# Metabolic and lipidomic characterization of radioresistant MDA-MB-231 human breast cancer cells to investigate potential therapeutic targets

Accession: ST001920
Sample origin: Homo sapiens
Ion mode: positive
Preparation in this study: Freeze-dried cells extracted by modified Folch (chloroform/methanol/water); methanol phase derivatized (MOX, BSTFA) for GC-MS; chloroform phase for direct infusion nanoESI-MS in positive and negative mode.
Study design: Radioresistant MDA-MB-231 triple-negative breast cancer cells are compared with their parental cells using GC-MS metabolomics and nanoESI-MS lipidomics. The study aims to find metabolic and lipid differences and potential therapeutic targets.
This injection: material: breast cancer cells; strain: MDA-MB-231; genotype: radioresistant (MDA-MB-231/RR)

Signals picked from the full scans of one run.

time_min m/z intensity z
1.46 625.3 2.4e4 -
1.46 685.1 1.8e4 -
1.46 832.3 2.8e4 -
1.46 522.7 2.6e4 -
1.46 596.0 2.5e4 -
1.46 718.4 2.4e4 -
1.46 627.3 2.0e4 -
1.46 797.0 1.9e4 -
1.46 794.6 1.9e4 -
1.46 1015.5 1.7e4 1
1.46 1029.9 1.7e4 1
1.46 895.0 2.4e4 -
1.46 748.4 1.9e4 1
1.46 724.5 1.8e4 -
1.46 1156.1 1.8e4 -
1.47 704.4 2.5e4 1
1.47 822.0 2.2e4 -
1.47 813.8 2.2e4 -
1.47 829.2 2.0e4 -
1.47 641.8 1.8e4 -
1.47 734.6 3.3e4 1
1.47 811.6 2.9e4 -
1.47 576.3 2.7e4 -
1.47 792.4 2.5e4 1
1.47 825.4 2.0e4 1
1.47 919.7 1.7e4 -
1.47 626.4 2.6e4 -
1.47 758.0 2.4e4 -
1.47 776.2 2.4e4 -
1.47 676.1 1.9e4 1
1.47 1033.0 1.9e4 -
1.47 840.6 1.7e4 -
1.47 766.2 1.9e4 -
1.47 985.6 1.8e4 -
1.47 677.0 1.8e4 -
1.47 1027.4 1.8e4 -
1.47 833.7 2.5e4 -
1.47 824.6 2.4e4 -
1.47 598.9 2.4e4 1
1.47 1169.3 1.9e4 -
